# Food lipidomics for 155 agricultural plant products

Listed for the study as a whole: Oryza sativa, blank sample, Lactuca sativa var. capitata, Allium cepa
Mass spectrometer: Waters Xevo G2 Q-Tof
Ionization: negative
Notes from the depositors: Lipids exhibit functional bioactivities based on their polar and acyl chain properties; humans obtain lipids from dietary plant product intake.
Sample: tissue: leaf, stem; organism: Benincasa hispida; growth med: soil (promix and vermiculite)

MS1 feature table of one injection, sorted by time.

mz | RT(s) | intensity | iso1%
670.443 | 632 | 2.3e2 | -
148.053 | 632 | 2.1e2 | -
180.838 | 632 | 7.1e2 | -
322.719 | 632 | 4.5e2 | -
695.477 | 632 | 4.1e2 | 58
139.005 | 632 | 2.0e2 | -
142.885 | 633 | 3.2e2 | -
127.053 | 633 | 3.1e2 | -
243.900 | 633 | 2.2e2 | -
107.027 | 633 | 2.0e2 | -
106.042 | 633 | 2.7e2 | -
112.999 | 633 | 2.2e2 | -
344.193 | 633 | 2.0e2 | -
146.966 | 633 | 5.0e2 | -
134.895 | 633 | 3.2e2 | -
320.715 | 633 | 2.2e2 | -
671.472 | 634 | 5.9e2 | -
320.721 | 634 | 4.6e2 | -
144.884 | 634 | 3.5e2 | -
162.894 | 634 | 2.1e2 | -
122.039 | 634 | 2.3e2 | -
123.058 | 634 | 2.5e2 | -
672.474 | 635 | 3.3e2 | -
144.881 | 635 | 3.4e2 | -
694.457 | 635 | 2.0e2 | -
219.849 | 635 | 4.3e2 | -
106.041 | 635 | 2.6e2 | -
142.881 | 635 | 2.5e2 | -
159.978 | 635 | 2.1e2 | -
195.814 | 636 | 3.9e2 | -
732.447 | 636 | 2.3e2 | -
938.561 | 636 | 2.6e2 | -
670.463 | 636 | 4.4e2 | -
124.052 | 636 | 2.6e2 | -
697.485 | 637 | 3.9e2 | -
952.519 | 637 | 2.7e2 | -
199.811 | 637 | 3.4e2 | -
187.945 | 637 | 2.2e2 | -
142.884 | 638 | 7.4e2 | -
937.537 | 638 | 5.9e2 | -
780.447 | 638 | 3.2e2 | -
255.822 | 638 | 2.3e2 | -
101.935 | 638 | 2.2e2 | -
195.813 | 638 | 4.5e2 | -
670.453 | 639 | 5.1e2 | -
673.476 | 639 | 3.5e2 | -
159.972 | 639 | 2.2e2 | -
322.717 | 639 | 5.2e2 | -
320.722 | 639 | 2.7e2 | -
324.718 | 639 | 2.1e2 | -
197.810 | 639 | 6.2e2 | -
671.470 | 640 | 5.7e2 | -
672.470 | 640 | 4.8e2 | -
695.473 | 640 | 3.9e2 | -
219.845 | 640 | 3.8e2 | -
221.846 | 640 | 2.3e2 | -
671.460 | 640 | 5.6e2 | -
162.843 | 641 | 2.4e2 | -
757.479 | 641 | 2.4e2 | -
695.464 | 641 | 5.5e2 | -
197.807 | 642 | 6.5e2 | -
937.540 | 642 | 3.1e2 | -
243.903 | 642 | 2.8e2 | -
144.884 | 642 | 5.5e2 | -
694.455 | 642 | 3.4e2 | -
670.461 | 642 | 3.9e2 | -
199.805 | 642 | 3.0e2 | -
120.058 | 643 | 3.5e2 | -
320.728 | 643 | 3.0e2 | -
199.808 | 643 | 3.8e2 | -
691.431 | 643 | 3.2e2 | -
107.029 | 643 | 2.0e2 | -
109.037 | 643 | 3.6e2 | -
106.039 | 643 | 3.5e2 | -
696.484 | 643 | 2.3e2 | -
754.435 | 643 | 2.1e2 | -
938.537 | 643 | 4.8e2 | -
148.053 | 643 | 2.2e2 | -
146.968 | 644 | 5.4e2 | -
344.194 | 644 | 2.6e2 | -
299.202 | 644 | 6.1e2 | -
318.726 | 644 | 2.3e2 | -
734.468 | 644 | 2.5e2 | -
130.041 | 644 | 2.1e2 | -
939.532 | 645 | 3.5e2 | -
288.752 | 645 | 3.0e2 | -
219.848 | 645 | 2.7e2 | -
937.539 | 645 | 4.9e2 | -
485.273 | 645 | 3.3e2 | -
693.449 | 646 | 6.1e2 | -
670.450 | 646 | 4.2e2 | -
320.720 | 646 | 3.8e2 | -
697.479 | 646 | 3.2e2 | -
951.515 | 646 | 2.8e2 | -
197.805 | 646 | 4.8e2 | -
322.720 | 646 | 4.3e2 | -
199.806 | 646 | 3.5e2 | -
695.468 | 646 | 5.5e2 | -
146.963 | 646 | 4.5e2 | -
159.978 | 646 | 3.7e2 | -
142.885 | 647 | 4.0e2 | -
144.879 | 647 | 3.1e2 | -
162.898 | 647 | 2.2e2 | -
121.041 | 647 | 4.3e2 | -
219.849 | 648 | 4.0e2 | -
144.882 | 648 | 3.3e2 | -
670.450 | 649 | 3.3e2 | -
691.437 | 649 | 2.9e2 | -
144.884 | 650 | 3.7e2 | -
144.877 | 650 | 2.7e2 | -
243.905 | 650 | 2.5e2 | -
146.969 | 650 | 3.8e2 | -
199.806 | 650 | 2.9e2 | -
106.043 | 651 | 3.0e2 | -
146.966 | 651 | 3.6e2 | -
123.059 | 651 | 2.8e2 | -
299.205 | 652 | 7.2e2 | -
135.045 | 652 | 2.7e2 | -
696.474 | 652 | 2.2e2 | -
732.448 | 652 | 2.1e2 | -
937.527 | 653 | 4.9e2 | -
187.947 | 653 | 2.5e2 | -
131.040 | 653 | 2.5e2 | -
953.530 | 653 | 2.2e2 | -
195.811 | 653 | 5.3e2 | -
670.459 | 653 | 3.5e2 | -
322.716 | 653 | 3.4e2 | -
320.716 | 653 | 3.0e2 | -
123.058 | 653 | 2.7e2 | -
670.447 | 653 | 3.9e2 | -
754.442 | 653 | 2.3e2 | -
695.459 | 654 | 3.3e2 | -
697.488 | 654 | 2.6e2 | -
937.544 | 654 | 4.1e2 | 75
144.880 | 654 | 3.4e2 | -
300.208 | 654 | 2.6e2 | -
142.884 | 654 | 3.9e2 | -
952.526 | 654 | 2.8e2 | -
672.474 | 654 | 2.6e2 | -
693.458 | 655 | 5.4e2 | -
692.441 | 655 | 2.2e2 | -
120.055 | 655 | 2.1e2 | -
691.448 | 655 | 3.8e2 | -
142.878 | 655 | 2.5e2 | -
324.713 | 655 | 2.6e2 | -
671.468 | 655 | 7.6e2 | -
182.860 | 656 | 2.2e2 | -
197.808 | 656 | 7.0e2 | -
693.438 | 656 | 5.2e2 | -
134.038 | 656 | 4.2e2 | -
146.877 | 656 | 2.8e2 | -
951.514 | 656 | 2.0e2 | -
322.721 | 657 | 3.4e2 | -
299.204 | 657 | 5.7e2 | -
231.938 | 657 | 2.3e2 | -
144.885 | 657 | 4.7e2 | -
106.041 | 657 | 2.4e2 | -
299.201 | 658 | 6.2e2 | -
695.473 | 658 | 4.6e2 | -
299.869 | 658 | 3.2e2 | -
694.451 | 658 | 2.1e2 | -
136.054 | 658 | 2.0e2 | -
180.841 | 658 | 7.2e2 | -
670.456 | 658 | 3.7e2 | -
130.042 | 658 | 3.0e2 | -
139.006 | 658 | 2.8e2 | -
123.055 | 658 | 2.1e2 | -
672.477 | 659 | 2.7e2 | -
697.488 | 659 | 2.2e2 | -
754.442 | 659 | 4.3e2 | 17
953.531 | 659 | 2.8e2 | -
159.979 | 659 | 2.1e2 | -
146.968 | 659 | 5.2e2 | -
951.528 | 659 | 4.7e2 | -
696.474 | 660 | 2.5e2 | -
221.845 | 660 | 2.4e2 | -
136.052 | 660 | 2.0e2 | -
137.009 | 660 | 2.0e2 | -
697.496 | 660 | 3.8e2 | -
219.849 | 660 | 3.3e2 | -
758.466 | 661 | 2.3e2 | -
159.984 | 661 | 2.9e2 | -
257.824 | 661 | 2.2e2 | -
299.204 | 662 | 6.1e2 | -
694.446 | 662 | 3.6e2 | -
101.934 | 662 | 2.5e2 | -
939.525 | 662 | 2.1e2 | 67
199.807 | 662 | 3.8e2 | -
939.551 | 662 | 2.9e2 | -
324.720 | 662 | 2.8e2 | -
670.462 | 663 | 3.0e2 | -
124.053 | 663 | 3.2e2 | -
187.943 | 663 | 2.6e2 | -
755.454 | 663 | 2.4e2 | -
428.637 | 663 | 2.3e2 | -
952.531 | 663 | 3.7e2 | -
938.547 | 663 | 3.3e2 | -
142.881 | 664 | 3.5e2 | -
696.461 | 664 | 2.0e2 | -
670.451 | 664 | 2.2e2 | -
195.812 | 664 | 5.9e2 | -
123.056 | 664 | 3.0e2 | -
672.474 | 664 | 3.5e2 | -
204.933 | 664 | 1.9e2 | -
221.840 | 665 | 2.3e2 | -
691.441 | 665 | 3.1e2 | -
732.447 | 665 | 3.5e2 | -
134.034 | 665 | 2.2e2 | -
693.458 | 666 | 4.7e2 | 42
219.849 | 666 | 4.6e2 | -
144.882 | 666 | 3.9e2 | -
324.714 | 666 | 2.6e2 | -
299.200 | 666 | 5.9e2 | -
672.463 | 667 | 3.3e2 | -
697.478 | 667 | 2.2e2 | -
322.719 | 667 | 3.0e2 | -
120.056 | 667 | 2.4e2 | -
670.462 | 667 | 5.4e2 | -
187.947 | 667 | 2.1e2 | -
318.720 | 668 | 2.8e2 | -
938.553 | 668 | 4.5e2 | -
199.808 | 668 | 3.7e2 | -
221.845 | 668 | 2.5e2 | -
697.492 | 668 | 4.8e2 | -
951.519 | 669 | 3.9e2 | -
670.452 | 669 | 2.5e2 | -
695.471 | 669 | 4.6e2 | -
937.547 | 669 | 4.3e2 | -
322.712 | 669 | 4.3e2 | -
146.966 | 669 | 3.9e2 | -
106.045 | 669 | 3.0e2 | -
121.041 | 670 | 2.4e2 | -
195.809 | 670 | 4.4e2 | -
691.447 | 670 | 4.2e2 | -
142.883 | 670 | 3.3e2 | -
123.058 | 670 | 4.5e2 | -
257.824 | 670 | 1.9e2 | -
670.462 | 671 | 3.0e2 | -
322.717 | 671 | 2.4e2 | -
219.847 | 671 | 4.2e2 | -
199.802 | 671 | 3.3e2 | -
157.933 | 671 | 2.3e2 | -
299.201 | 671 | 5.7e2 | -
320.719 | 671 | 4.2e2 | -
691.430 | 671 | 2.6e2 | -
121.038 | 671 | 2.3e2 | -
137.030 | 672 | 2.2e2 | -
139.007 | 672 | 3.0e2 | -
144.884 | 672 | 4.7e2 | -
169.879 | 672 | 2.1e2 | -
300.206 | 672 | 2.0e2 | -
106.040 | 673 | 2.8e2 | -
123.055 | 673 | 2.1e2 | -
755.442 | 674 | 2.2e2 | -
756.450 | 674 | 2.7e2 | -
148.050 | 675 | 2.6e2 | -
199.806 | 675 | 3.0e2 | -
187.940 | 675 | 2.2e2 | -
221.843 | 675 | 3.0e2 | -
320.719 | 675 | 2.8e2 | -
257.820 | 675 | 2.0e2 | -
734.461 | 675 | 2.0e2 | -
219.847 | 676 | 4.1e2 | -
322.711 | 676 | 3.5e2 | -
127.052 | 676 | 3.0e2 | -
951.508 | 676 | 2.8e2 | -
159.976 | 677 | 2.1e2 | -
138.022 | 677 | 2.7e2 | -
693.454 | 677 | 5.2e2 | -
732.453 | 677 | 4.5e2 | -
101.937 | 677 | 2.5e2 | -
691.439 | 677 | 3.5e2 | -
754.449 | 677 | 2.1e2 | -
695.472 | 678 | 5.5e2 | -
938.547 | 679 | 7.0e2 | -
156.896 | 679 | 2.0e2 | -
320.715 | 679 | 3.2e2 | -
318.720 | 679 | 2.7e2 | -
243.902 | 679 | 2.3e2 | -
144.882 | 679 | 5.8e2 | -
952.534 | 679 | 2.1e2 | -
195.815 | 680 | 5.0e2 | -
694.453 | 680 | 2.2e2 | -
221.843 | 680 | 2.6e2 | -
127.049 | 681 | 2.1e2 | -
324.711 | 681 | 2.0e2 | -
136.052 | 681 | 2.9e2 | -
101.935 | 681 | 2.4e2 | -
695.463 | 681 | 3.8e2 | -
124.052 | 681 | 2.8e2 | -
286.756 | 682 | 3.1e2 | -
671.464 | 682 | 6.8e2 | -
197.808 | 682 | 5.4e2 | -
146.967 | 682 | 5.4e2 | -
694.460 | 682 | 4.2e2 | -
158.975 | 683 | 7.7e2 | -
430.629 | 683 | 2.2e2 | -
159.890 | 683 | 2.1e2 | -
670.465 | 683 | 3.8e2 | -
243.901 | 683 | 2.4e2 | -
123.054 | 683 | 2.3e2 | -
142.885 | 684 | 2.9e2 | -
159.977 | 684 | 2.2e2 | -
672.474 | 684 | 3.1e2 | -
127.050 | 684 | 3.3e2 | -
756.447 | 684 | 2.8e2 | -
187.943 | 685 | 2.6e2 | -
697.483 | 685 | 2.2e2 | -
692.452 | 685 | 2.1e2 | -
146.967 | 685 | 5.5e2 | -
158.893 | 685 | 2.7e2 | -
694.445 | 685 | 2.6e2 | -
300.211 | 685 | 2.4e2 | -
671.472 | 685 | 7.3e2 | -
123.059 | 686 | 2.1e2 | -
195.812 | 686 | 5.2e2 | -
757.458 | 686 | 3.7e2 | -
167.876 | 687 | 3.9e2 | -
691.442 | 687 | 3.5e2 | 54
199.808 | 687 | 3.6e2 | -
693.455 | 687 | 6.8e2 | -
159.978 | 687 | 2.6e2 | -
197.808 | 687 | 4.8e2 | -
219.847 | 687 | 4.2e2 | -
299.203 | 688 | 5.9e2 | -
106.042 | 688 | 4.7e2 | -
672.484 | 688 | 2.4e2 | -
142.882 | 688 | 2.3e2 | -
694.451 | 688 | 2.1e2 | -
148.049 | 688 | 2.3e2 | -
756.458 | 689 | 2.3e2 | -
146.879 | 689 | 2.3e2 | -
732.451 | 689 | 2.0e2 | -
324.709 | 689 | 4.3e2 | -
320.720 | 689 | 6.8e2 | -
754.430 | 689 | 4.3e2 | -
695.464 | 689 | 3.4e2 | 35
124.053 | 689 | 2.3e2 | -
199.804 | 690 | 3.3e2 | -
137.011 | 690 | 2.6e2 | -
243.901 | 690 | 2.2e2 | -
692.431 | 690 | 2.6e2 | -
144.882 | 691 | 5.6e2 | -
148.052 | 691 | 2.5e2 | -
697.484 | 691 | 2.1e2 | -
755.438 | 691 | 3.7e2 | -
110.038 | 691 | 2.0e2 | -
197.810 | 692 | 5.5e2 | -
182.834 | 692 | 2.4e2 | -
324.712 | 692 | 3.1e2 | -
694.467 | 692 | 2.0e2 | -
938.546 | 692 | 3.1e2 | -
670.456 | 693 | 4.6e2 | -
951.518 | 693 | 4.4e2 | -
146.969 | 693 | 5.0e2 | -
106.043 | 693 | 2.5e2 | -
121.039 | 693 | 2.1e2 | -
197.807 | 694 | 6.5e2 | -
695.468 | 694 | 4.5e2 | -
219.847 | 694 | 3.2e2 | -
123.056 | 694 | 3.0e2 | -
734.466 | 694 | 2.8e2 | -
322.712 | 694 | 3.9e2 | -
300.209 | 694 | 2.7e2 | -
199.808 | 694 | 4.2e2 | -
148.054 | 694 | 2.2e2 | -
732.440 | 694 | 2.2e2 | -
195.814 | 695 | 5.2e2 | -
146.966 | 695 | 4.4e2 | -
110.041 | 696 | 2.0e2 | -
142.880 | 696 | 2.0e2 | -
144.881 | 697 | 4.8e2 | -
695.477 | 697 | 4.1e2 | -
322.713 | 697 | 2.8e2 | -
187.942 | 697 | 3.0e2 | -
120.057 | 697 | 1.9e2 | -
692.455 | 697 | 2.0e2 | -
195.810 | 698 | 5.1e2 | -
134.039 | 698 | 2.3e2 | -
197.810 | 698 | 6.1e2 | -
324.720 | 698 | 2.4e2 | -
257.821 | 698 | 3.4e2 | -
937.550 | 698 | 2.4e2 | -
318.721 | 699 | 4.7e2 | -
123.058 | 699 | 2.9e2 | -
144.884 | 699 | 4.5e2 | -
204.933 | 699 | 3.2e2 | -
148.049 | 699 | 2.0e2 | -
696.462 | 699 | 4.0e2 | -
221.845 | 699 | 3.6e2 | -
694.468 | 699 | 3.3e2 | -
324.716 | 700 | 2.0e2 | -
162.839 | 700 | 3.5e2 | -
146.966 | 700 | 5.5e2 | -
182.859 | 700 | 2.0e2 | -
695.475 | 701 | 3.9e2 | 62
106.042 | 701 | 1.9e2 | -
320.720 | 701 | 4.4e2 | -
195.809 | 701 | 4.1e2 | -
124.051 | 701 | 2.3e2 | -
